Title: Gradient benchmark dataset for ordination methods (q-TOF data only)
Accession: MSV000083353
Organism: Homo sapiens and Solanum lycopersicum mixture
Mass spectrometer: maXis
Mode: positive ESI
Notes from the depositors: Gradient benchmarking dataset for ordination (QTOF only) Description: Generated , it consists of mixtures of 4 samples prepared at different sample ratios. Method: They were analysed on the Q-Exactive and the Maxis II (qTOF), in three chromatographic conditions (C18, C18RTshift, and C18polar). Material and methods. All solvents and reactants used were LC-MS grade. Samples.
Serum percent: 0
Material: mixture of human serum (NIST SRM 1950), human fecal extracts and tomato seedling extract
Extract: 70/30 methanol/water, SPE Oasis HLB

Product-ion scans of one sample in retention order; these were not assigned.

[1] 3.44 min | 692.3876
|mass|relative abundance|
|---|---|
|692.3872|10000|
|133.0852|246|
|689.3789|226|
|689.8796|224|
|177.1122|199|
|144.0771|191|
|690.3816|148|
|166.0888|95|
|221.1387|88|
|89.0600|87|
|188.1018|82|

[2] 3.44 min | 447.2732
|mass|relative abundance|
|---|---|
|430.3305|10000|
|431.3345|2164|
|128.0699|1681|
|133.0849|1348|
|273.2224|537|
|177.1107|510|
|89.0599|502|
|255.2099|471|

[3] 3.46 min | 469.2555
|mass|relative abundance|
|---|---|
|133.0862|10000|
|251.0784|8145|
|177.1098|7881|
|277.0951|7539|
|207.0533|6689|
|233.0696|4211|
|467.2522|3655|
|147.0405|3486|
|321.1203|3054|
|89.0609|3047|
|221.1390|2688|
|393.2052|2688|
|469.2564|2615|
|144.0782|2527|
|196.0859|2520|
|181.0367|2380|
|349.1768|2256|
|409.1701|2080|

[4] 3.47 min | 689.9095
|mass|relative abundance|
|---|---|
|133.0850|10000|
|177.1114|7588|
|221.1378|3037|
|166.0910|2427|
|89.0586|2351|
|144.0764|1978|
|687.3738|1826|
|188.1043|1469|
|688.3701|1436|
|102.0681|1311|
|622.0232|1233|
|602.0280|1193|
|175.0944|1066|
|540.0002|990|
|283.1743|980|
|146.0942|895|
|131.0686|688|
|210.1174|682|

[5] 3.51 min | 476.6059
|mass|relative abundance|
|---|---|
|177.1133|10000|
|133.0850|9458|
|89.0598|4065|
|251.0789|2808|
|174.0715|2335|
|207.0514|2318|
|221.1378|1940|
|277.0933|1710|
|393.2037|1702|
|233.0682|1610|
|196.0901|1184|
|331.1744|1109|
|163.0244|984|
|199.0944|947|
|303.1349|938|
|347.1381|909|
|347.1636|892|
|391.1947|884|

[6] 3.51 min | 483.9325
|mass|relative abundance|
|---|---|
|133.0841|10000|
|177.1109|5952|
|393.2079|2915|
|481.2591|2634|
|89.0601|2583|
|277.0944|2334|
|207.0524|2251|
|349.1796|2213|
|483.9281|2145|
|437.2318|2021|
|251.0792|1842|
|221.1379|1736|
|177.0546|1537|
|481.9221|1486|
|222.1119|1370|
|305.1562|1309|
|233.0691|1301|
|102.0697|1284|

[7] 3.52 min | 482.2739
|mass|relative abundance|
|---|---|
|133.0854|10000|
|177.1116|5103|
|89.0600|3997|
|349.1840|2917|
|437.2343|2664|
|393.2095|2465|
|102.0685|1620|
|305.1561|1182|
|221.1362|1156|
|144.0767|1094|
|277.0972|1016|
|146.0947|994|
|134.0888|927|
|124.0797|900|
|251.0838|820|
|177.0511|798|
|435.2144|762|
|394.2110|726|

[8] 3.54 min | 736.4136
|mass|relative abundance|
|---|---|
|736.4130|10000|
|133.0852|367|
|733.4025|283|
|177.1119|278|
|144.0766|244|
|733.9064|204|
|188.1027|182|
|166.0917|181|
|221.1373|114|
|734.4107|110|
|89.0575|74|
|210.1161|67|

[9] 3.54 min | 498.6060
|mass|relative abundance|
|---|---|
|498.6034|10000|
|496.9350|5234|
|496.6006|5059|
|133.0851|3364|
|177.1107|3091|
|277.0954|2539|
|251.0779|2471|
|207.0533|1700|
|233.0685|1526|
|144.0769|1178|
|221.1397|1169|
|321.1179|1133|
|196.0853|1039|
|240.1116|1004|
|218.0979|986|
|188.1022|933|
|303.1117|743|
|262.1236|735|

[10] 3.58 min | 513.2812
|mass|relative abundance|
|---|---|
|513.2807|10000|
|511.2741|4927|
|511.6077|4763|
|133.0855|2222|
|177.1110|1425|
|251.0783|1182|
|233.0679|1052|
|277.0946|945|
|144.0753|890|
|207.0538|856|
|221.1364|679|
|188.1039|558|
|138.0316|558|
|89.0608|543|
|218.1005|543|
|321.1211|472|
|496.9296|427|
|166.0894|424|

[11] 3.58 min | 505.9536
|mass|relative abundance|
|---|---|
|133.0852|10000|
|177.1117|8071|
|144.0760|2460|
|221.1380|2219|
|89.0609|2064|
|174.0714|2025|
|188.1019|1968|
|207.0542|1802|
|251.0798|1727|
|152.0598|1656|
|277.1008|1608|
|481.2640|1364|
|199.0930|1327|
|437.2333|1285|
|331.1708|1261|
|166.0902|1224|
|375.1961|1209|
|393.2105|1004|

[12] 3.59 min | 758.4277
|mass|relative abundance|
|---|---|
|758.4260|10000|
|133.0857|763|
|177.1114|497|
|755.4182|388|
|144.0782|337|
|166.0893|249|
|755.9177|240|
|89.0608|201|
|756.4321|193|
|221.1358|180|
|188.1001|126|
|210.1157|100|
|175.0972|91|
|146.0926|74|
|232.1289|64|
|756.9198|61|
|657.3600|61|
|167.0927|57|

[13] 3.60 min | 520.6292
|mass|relative abundance|
|---|---|
|133.0855|10000|
|177.1113|7744|
|144.0757|4490|
|221.1390|2568|
|166.0895|2096|
|188.1022|2057|
|89.0592|1897|
|196.0846|1858|
|174.0723|1787|
|481.2628|1445|
|152.0596|1395|
|437.2371|1085|
|375.1945|1041|
|233.0704|1030|
|331.1688|967|
|277.0954|959|
|393.2074|946|
|391.1925|943|

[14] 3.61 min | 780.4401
|mass|relative abundance|
|---|---|
|780.4394|10000|
|133.0845|314|
|777.4319|297|
|144.0771|296|
|777.9323|264|
|177.1107|251|
|166.0891|206|
|188.1025|190|
|778.4402|179|
|221.1379|138|
|210.1141|114|
|89.0587|55|

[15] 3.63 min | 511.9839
|mass|relative abundance|
|---|---|
|133.0851|10000|
|177.1106|6152|
|89.0605|4077|
|437.2347|2096|
|349.1799|1781|
|393.2066|1718|
|481.2646|1484|
|221.1365|1473|
|102.0672|1055|
|144.0759|972|
|305.1530|970|
|134.0890|892|
|287.1454|828|
|199.0945|815|
|419.2207|748|
|87.0420|715|
|243.1176|701|
|283.1721|626|

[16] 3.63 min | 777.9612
|mass|relative abundance|
|---|---|
|133.0844|10000|
|177.1114|8047|
|144.0770|4580|
|221.1353|3757|
|188.1025|2788|
|166.0898|2764|
|232.1281|1710|
|283.1706|1605|
|175.0967|1161|
|89.0591|1152|
|210.1159|1136|
|134.0886|1036|
|219.1182|1021|
|745.4235|972|
|701.3907|953|
|309.1902|950|
|159.1029|911|
|131.0721|873|

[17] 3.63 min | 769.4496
|mass|relative abundance|
|---|---|
|133.0845|10000|
|177.1120|7969|
|89.0597|3333|
|283.1706|3167|
|221.1367|2290|
|144.0791|1171|
|166.0929|974|
|265.1632|944|
|745.4132|940|
|199.0921|842|
|134.0874|748|
|435.2216|645|
|87.0457|632|
|481.2570|624|
|767.3782|607|
|243.1332|594|
|701.3945|590|
|569.3091|581|

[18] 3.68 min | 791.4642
|mass|relative abundance|
|---|---|
|133.0862|10000|
|177.1112|6929|
|221.1384|3325|
|144.0773|2913|
|117.0928|2135|
|89.0617|1161|
|283.1749|1161|
|129.1000|1091|
|159.0929|1061|
|188.1043|1055|
|131.0676|1044|
|309.1817|961|
|166.0893|949|
|567.2953|896|
|789.4501|884|
|657.3654|807|
|745.4189|784|
|701.3912|773|

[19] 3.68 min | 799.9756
|mass|relative abundance|
|---|---|
|133.0852|10000|
|177.1113|6895|
|221.1375|2649|
|89.0589|1862|
|178.1155|1340|
|188.1024|1232|
|144.0769|1048|
|146.0929|1009|
|309.1848|984|
|168.1031|932|
|265.1630|929|
|131.0648|814|
|155.0988|692|
|124.0817|684|
|166.0856|593|
|283.1756|584|
|87.0412|568|
|133.0613|568|

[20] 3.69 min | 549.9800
|mass|relative abundance|
|---|---|
|133.0852|10000|
|177.1117|7080|
|144.0769|4314|
|166.0891|2410|
|221.1380|2365|
|89.0594|2267|
|188.1033|1879|
|196.0841|1351|
|174.0728|1277|
|152.0602|1122|
|525.2886|970|
|134.0883|966|
|481.2587|895|
|210.1155|818|
|199.0917|812|
|435.2178|753|
|349.1818|735|
|393.2055|716|

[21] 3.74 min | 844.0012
|mass|relative abundance|
|---|---|
|133.0842|10000|
|177.1112|8789|
|221.1389|4468|
|210.1134|2927|
|166.0905|2448|
|131.0675|2350|
|283.1746|2064|
|89.0586|1877|
|115.0747|1592|
|144.0763|1561|
|188.1023|1547|
|265.1662|1471|
|309.1906|1306|
|155.0975|1246|
|507.2803|1246|
|175.0946|1156|
|90.0615|1141|
|331.1643|1126|

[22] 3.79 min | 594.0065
|mass|relative abundance|
|---|---|
|133.0850|10000|
|177.1108|9160|
|144.0761|4614|
|166.0888|3503|
|188.1013|3374|
|221.1376|3289|
|89.0606|2856|
|210.1168|1752|
|174.0729|1534|
|232.1292|1276|
|283.1747|1255|
|199.0929|1155|
|481.2569|1143|
|152.0603|1136|
|175.0932|1130|
|569.3121|1075|
|525.2862|1018|
|124.0797|953|

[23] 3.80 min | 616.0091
|mass|relative abundance|
|---|---|
|616.0066|10000|
|614.0004|1948|
|614.3375|1658|
|177.1108|972|
|133.0844|895|
|144.0757|717|
|166.0896|671|
|188.1013|605|
|210.1145|384|
|221.1351|288|
|254.1408|212|
|240.1095|199|
|89.0589|183|
|613.3385|177|
|251.0795|172|

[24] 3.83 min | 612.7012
|mass|relative abundance|
|---|---|
|133.0852|10000|
|177.1114|8130|
|144.0766|5830|
|166.0886|3667|
|188.1028|3596|
|221.1382|2900|
|89.0611|2783|
|210.1150|1810|
|283.1744|1310|
|182.0594|1186|
|199.0932|1149|
|124.0799|1035|
|277.0934|1011|
|232.1289|991|

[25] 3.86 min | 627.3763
|mass|relative abundance|
|---|---|
|624.0318|10000|
|133.0854|9849|
|177.1118|7344|
|144.0763|4250|
|89.0584|2961|
|188.0997|2583|
|221.1363|2426|
|625.0286|1720|
|166.0877|1718|
|232.1275|1686|
|175.0946|1333|
|283.1725|1161|
|375.1929|1003|
|287.1484|1000|
|542.0134|993|
|196.0830|944|
|507.2759|867|
|178.1119|865|

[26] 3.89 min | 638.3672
|mass|relative abundance|
|---|---|
|133.0850|10000|
|177.1115|8955|
|221.1381|3550|
|89.0593|2922|
|166.0892|2429|
|144.0739|2139|
|188.1013|2009|
|283.1736|1802|
|239.1478|1279|
|102.0681|1166|
|602.0139|1157|
|525.2840|1014|
|210.1148|1008|
|613.3417|1002|
|481.2576|978|
|175.0947|972|
|196.0859|940|
|174.0696|937|

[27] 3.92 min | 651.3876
|mass|relative abundance|
|---|---|
|133.0843|10000|
|177.1102|7944|
|89.0590|3542|
|221.1385|3425|
|166.0901|1982|
|102.0677|1561|
|283.1725|1428|
|287.1418|1209|
|331.1606|1092|
|419.2091|948|
|168.1073|900|
|327.2050|884|
|649.2232|869|
|144.0734|847|
|437.2385|799|
|87.0391|794|
|155.0978|783|
|179.1207|767|

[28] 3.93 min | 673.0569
|mass|relative abundance|
|---|---|
|177.1098|10000|
|133.0834|6992|
|144.0734|5098|
|166.0884|4888|
|188.1030|3926|
|221.1359|3438|
|283.1771|2051|
|160.0477|1953|
|210.1115|1953|
|657.3671|1702|
|602.0323|1687|
|287.1475|1478|
|199.0937|1450|
|613.3348|1388|
|232.1239|1360|
|134.0901|1220|
|131.0695|1185|
|89.0578|1102|

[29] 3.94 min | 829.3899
|mass|relative abundance|
|---|---|
|250.1534|10000|
|829.3841|1462|
|251.1550|1068|
|338.1854|981|
|310.1884|906|
|356.1942|751|
|146.0590|573|
|312.2059|513|
|293.1259|424|
|222.1584|356|
|120.0786|320|

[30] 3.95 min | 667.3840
|mass|relative abundance|
|---|---|
|133.0844|10000|
|177.1109|6538|
|622.0276|2424|
|89.0608|2214|
|221.1370|1675|
|144.0741|1246|
|124.0810|1235|
|309.1805|1094|
|657.3696|859|
|166.0871|833|
|175.0941|817|
|117.0921|738|
|222.1409|728|
|261.1296|728|
|551.3025|728|
|131.0691|712|
|211.0960|649|
|283.1753|634|

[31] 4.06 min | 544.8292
|mass|relative abundance|
|---|---|
|299.1740|10000|
|300.1817|9756|
|425.2682|2255|
|424.2579|1021|
|423.2422|469|
|133.0846|361|
|422.2458|328|
|543.2932|322|

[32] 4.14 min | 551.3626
|mass|relative abundance|
|---|---|
|426.2736|10000|
|301.1901|7466|
|300.1825|5366|
|551.3596|4341|
|427.2769|2964|
|299.1743|1823|
|302.1937|1272|
|425.2663|1144|
|549.3458|823|
|424.2593|544|
|428.2819|373|

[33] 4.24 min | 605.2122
|mass|relative abundance|
|---|---|
|480.1273|10000|
|481.1310|3206|
|166.0878|1841|
|315.0502|1675|
|482.1486|1140|
|465.2287|1053|
|339.2205|995|
|464.2242|817|
|309.0836|771|
|181.1255|759|
|301.1650|742|
|588.1500|731|
|180.1021|714|
|313.0550|650|
|123.0417|621|
|314.9597|500|
|309.1952|478|
|331.2344|478|

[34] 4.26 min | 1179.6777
|mass|relative abundance|
|---|---|
|437.3031|10000|
|455.3145|9888|
|481.2942|5049|
|391.3001|4861|
|453.2990|4299|
|201.1641|3560|
|409.3101|3333|
|435.2863|3330|
|438.3095|2883|
|419.2950|2776|
|187.1483|2698|
|471.3107|2428|
|456.3178|2356|
|451.2844|2145|
|482.2977|1846|
|499.3048|1719|
|249.1484|1611|
|454.3021|1587|

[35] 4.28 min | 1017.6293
|mass|relative abundance|
|---|---|
|437.3033|10000|
|455.3150|8735|
|201.1639|5576|
|391.2968|5044|
|187.1475|4905|
|481.2940|4810|
|453.3008|4607|
|409.3087|3469|
|435.2906|3398|
|419.2928|2952|
|499.3035|2942|
|438.3116|2788|
|235.1319|2554|
|456.3192|2200|
|173.1328|2177|
|199.1477|2166|
|451.2874|2166|
|245.1531|2136|

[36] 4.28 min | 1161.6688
|mass|relative abundance|
|---|---|
|437.3039|10000|
|455.3161|9907|
|453.2988|6147|
|481.2947|6084|
|391.2994|5303|
|435.2883|4441|
|419.2930|3684|
|201.1633|3408|
|235.1320|2952|
|409.3092|2900|
|456.3198|2805|
|187.1490|2397|
|465.2969|2321|
|259.1708|2313|
|451.2791|2142|
|247.1683|2111|
|233.1518|2104|
|438.3108|1975|

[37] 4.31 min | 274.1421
|mass|relative abundance|
|---|---|
|189.0546|10000|
|115.0560|3215|
|151.0993|2798|
|147.0445|1729|
|161.0577|1729|
|190.0563|1514|
|171.0448|1388|
|123.0426|1201|
|152.1065|1163|
|133.0673|1048|
|143.0463|889|
|105.0713|762|
|202.1207|729|
|274.1432|652|
|95.0682|637|
|162.0662|614|
|134.0701|598|
|134.0973|559|

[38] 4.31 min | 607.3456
|mass|relative abundance|
|---|---|
|315.0497|10000|
|316.0589|1331|
|168.1015|1254|
|293.1864|854|
|180.1022|590|
|317.0528|455|
|313.2132|393|
|316.0238|305|

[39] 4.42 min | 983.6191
|mass|relative abundance|
|---|---|
|437.3038|10000|
|438.3095|3965|
|201.1631|3784|
|235.1311|3684|
|455.3124|3372|
|419.2962|3279|
|391.2998|3064|
|187.1454|2423|
|203.1794|2410|
|175.1524|2096|
|439.3143|2096|
|465.2989|2076|
|191.1765|1796|
|185.1325|1555|
|421.3116|1422|
|393.3192|1368|
|189.1593|1295|
|231.1407|1295|

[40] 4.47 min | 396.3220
|mass|relative abundance|
|---|---|
|396.3264|10000|
|394.3138|1249|
|337.2029|353|
|319.1956|348|
|187.1499|280|
|151.1176|242|
|153.1279|242|
|175.9854|232|
|339.2220|220|
|189.0842|203|
|250.0974|201|
|295.1349|201|
|394.1650|201|
|205.0495|193|
|134.0641|188|
|228.0607|188|

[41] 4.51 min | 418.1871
|mass|relative abundance|
|---|---|
|244.0956|10000|
|289.1290|6460|
|130.0649|3201|
|245.0981|1747|
|290.1291|776|
|243.0849|374|
|131.0696|321|
|274.1009|319|
|187.0779|315|

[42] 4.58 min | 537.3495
|mass|relative abundance|
|---|---|
|156.0769|10000|
|492.3231|5068|
|510.3330|4050|
|110.0719|3574|
|493.3272|2710|
|528.3444|2107|
|337.2494|1965|
|157.0780|1218|
|319.2419|933|
|295.2053|703|
|511.3490|637|
|529.3396|581|
|213.1597|534|
|121.1023|474|
|447.3110|443|
|474.3015|405|
|337.1792|392|
|243.1698|386|

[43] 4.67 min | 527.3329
|mass|relative abundance|
|---|---|
|527.3335|10000|
|129.1029|395|
|135.1172|388|
|316.1446|361|
|207.1008|358|
|162.0559|333|
|189.1222|333|
|325.1556|324|
|517.7040|290|
|107.0802|287|
|447.3329|268|
|173.0962|265|
|397.1206|265|
|437.1669|265|
|125.1001|256|
|524.3547|250|
|105.0746|244|
|209.1372|244|

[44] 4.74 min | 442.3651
|mass|relative abundance|
|---|---|
|442.3684|10000|
|109.0646|609|
|137.0590|553|
|98.0853|478|
|119.0857|455|
|179.0715|445|
|181.0854|445|
|285.2188|445|
|189.0436|417|
|211.1442|408|
|223.1515|403|
|153.0482|385|
|177.0674|385|
|145.0643|380|
|416.7784|380|
|249.1537|375|
|197.0808|361|

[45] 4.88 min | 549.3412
|mass|relative abundance|
|---|---|
|424.2588|10000|
|549.3474|7119|
|300.1833|6235|
|425.2627|4082|
|257.1668|3350|
|547.3577|2573|
|299.1744|1742|
|285.1589|1332|
|301.1875|1268|
|180.1005|1196|
|245.1699|952|
|187.1183|754|
|426.2595|739|
|256.1128|656|
|364.2349|645|
|166.0884|640|
|304.1594|609|
|216.0140|572|

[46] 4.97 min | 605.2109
|mass|relative abundance|
|---|---|
|480.1282|10000|
|481.1317|2581|
|315.0501|1830|
|605.2131|695|
|482.1307|652|
|316.0510|364|
|126.0921|308|

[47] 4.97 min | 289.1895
|mass|relative abundance|
|---|---|
|243.1492|10000|
|258.1707|9185|
|228.1255|8130|
|259.1458|4365|
|257.1653|4192|
|213.1028|3367|
|229.1323|3198|
|227.1207|2664|
|199.0860|2600|
|259.1838|2346|
|244.1566|1976|
|215.1174|1808|
|214.1132|1395|
|231.1485|1300|
|242.2448|1221|
|200.0964|1152|
|242.1424|1105|
|289.1898|1089|

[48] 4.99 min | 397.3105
|mass|relative abundance|
|---|---|
|145.1061|10000|
|337.2027|9695|
|133.9636|9391|
|133.1064|9269|
|197.1290|8721|
|211.1501|7199|
|337.2583|6833|
|247.9304|6221|
|193.0131|6099|
|379.2013|6038|
|293.1063|5917|
|141.0719|5673|
|265.2133|5490|
|175.1192|5429|
|339.2197|5429|
|115.9612|5368|
|215.0424|5000|
|371.9712|5000|

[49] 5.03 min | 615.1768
|mass|relative abundance|
|---|---|
|615.1782|10000|
|148.0741|1587|
|556.1698|970|
|166.0890|784|
|273.1585|605|
|385.1595|534|
|283.1382|502|
|301.1603|445|
|145.0615|371|
|295.1014|368|
|355.1336|320|
|215.1417|310|
|557.1660|310|
|168.0960|304|
|306.0516|304|
|195.1334|298|
|170.0667|278|
|301.1349|278|

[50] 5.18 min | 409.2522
|mass|relative abundance|
|---|---|
|409.2504|10000|
|161.1337|5464|
|407.2404|5156|
|255.2152|4392|
|252.2331|3835|
|339.2164|3196|
|249.1626|3135|
|264.0923|2764|
|320.1943|2620|
|263.0697|2515|
|338.1968|2412|
|97.0691|2206|
|292.2569|2062|
|269.0726|1918|
|95.0862|1897|
|389.2089|1876|
|339.1737|1835|
|225.1657|1814|

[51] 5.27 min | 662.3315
|mass|relative abundance|
|---|---|
|341.1837|10000|
|121.0646|5376|
|203.1167|3169|
|342.1884|1588|
|220.1188|1185|
|323.1728|1070|
|324.1822|912|
|339.2073|838|
|122.0667|803|
|312.1617|569|
|204.1252|526|
|219.1124|429|
|162.0921|396|
|296.1628|362|
|176.1072|344|
|174.0957|342|
|175.1117|332|
|294.1501|327|

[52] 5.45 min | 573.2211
|mass|relative abundance|
|---|---|
|448.1374|10000|
|449.1443|1909|
|430.1251|665|
|573.2286|665|
|253.1937|571|
|328.1171|542|
|451.1670|501|
|162.1126|485|
|450.1547|480|
|431.1425|456|
|219.0588|443|
|210.1103|386|
|325.1666|382|
|316.9969|361|
|427.9931|361|
|145.0698|357|
|283.0682|357|
|285.1352|357|

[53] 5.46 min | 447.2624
|mass|relative abundance|
|---|---|
|389.2215|10000|
|346.1664|6235|
|345.1616|3865|
|390.2243|3025|
|374.1992|2864|
|373.1901|2781|
|361.1900|2328|
|347.1748|1771|
|161.1362|1481|
|360.1761|1464|
|329.1648|1378|
|318.1345|1194|
|359.1741|971|
|317.1227|920|
|331.1423|830|
|320.1396|753|
|173.0939|740|
|289.1353|740|

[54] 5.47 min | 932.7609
|mass|relative abundance|
|---|---|
|187.1080|10000|
|188.1116|1793|
|298.1377|1324|
|129.1018|1200|
|499.2842|882|
|209.0918|844|
|612.3749|644|
|720.3523|551|
|316.1459|533|
|86.0976|530|
|242.1831|457|
|500.3015|400|
|479.1750|368|
|143.1242|341|
|683.4044|337|
|456.2405|331|
|300.1494|320|

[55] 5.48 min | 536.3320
|mass|relative abundance|
|---|---|
|184.0723|10000|
|104.1091|2449|
|536.3297|1118|
|533.3390|704|
|534.3810|696|
|518.3337|692|
|201.1626|639|
|185.0765|611|
|124.9953|571|
|473.2840|551|
|208.0702|479|
|255.1181|426|
|259.0975|418|
|231.0585|406|
|251.1485|398|
|495.2931|390|
|519.3055|382|
|533.3968|378|

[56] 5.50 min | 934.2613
|mass|relative abundance|
|---|---|
|187.1067|10000|
|129.1015|1054|
|499.2830|1009|
|188.1111|930|
|209.0948|895|
|298.1404|861|
|242.1859|583|
|181.0966|553|
|316.1555|472|
|327.1992|429|
|479.1779|400|
|720.3511|392|
|612.3729|374|

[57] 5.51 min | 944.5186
|mass|relative abundance|
|---|---|
|201.1214|10000|
|129.1021|1567|
|491.2895|1310|
|202.1297|1088|
|312.1548|1088|
|331.0794|1008|
|242.1917|795|
|330.1627|613|
|428.2327|586|
|441.2018|564|
|189.1244|546|
|849.4246|502|
|399.3276|489|
|499.2804|484|
|300.1541|479|
|410.2526|466|
|357.2097|457|
|483.2617|457|

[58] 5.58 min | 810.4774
|mass|relative abundance|
|---|---|
|354.1179|10000|
|196.0963|4775|
|810.4738|4177|
|372.1232|3008|
|178.0886|2446|
|355.1208|2275|
|205.1970|1508|
|261.1800|1183|
|201.1638|1175|
|336.2835|877|
|373.1285|868|
|439.3619|837|
|184.0742|789|
|247.1689|776|
|203.1741|706|
|197.0996|627|
|175.1449|623|
|135.1176|601|

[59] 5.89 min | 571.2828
|mass|relative abundance|
|---|---|
|286.1438|10000|
|201.0543|5454|
|287.1454|1638|
|135.0435|726|
|202.0589|390|

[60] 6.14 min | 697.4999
|mass|relative abundance|
|---|---|
|413.2657|10000|
|414.2689|2167|
|307.2240|1230|
|415.2729|414|
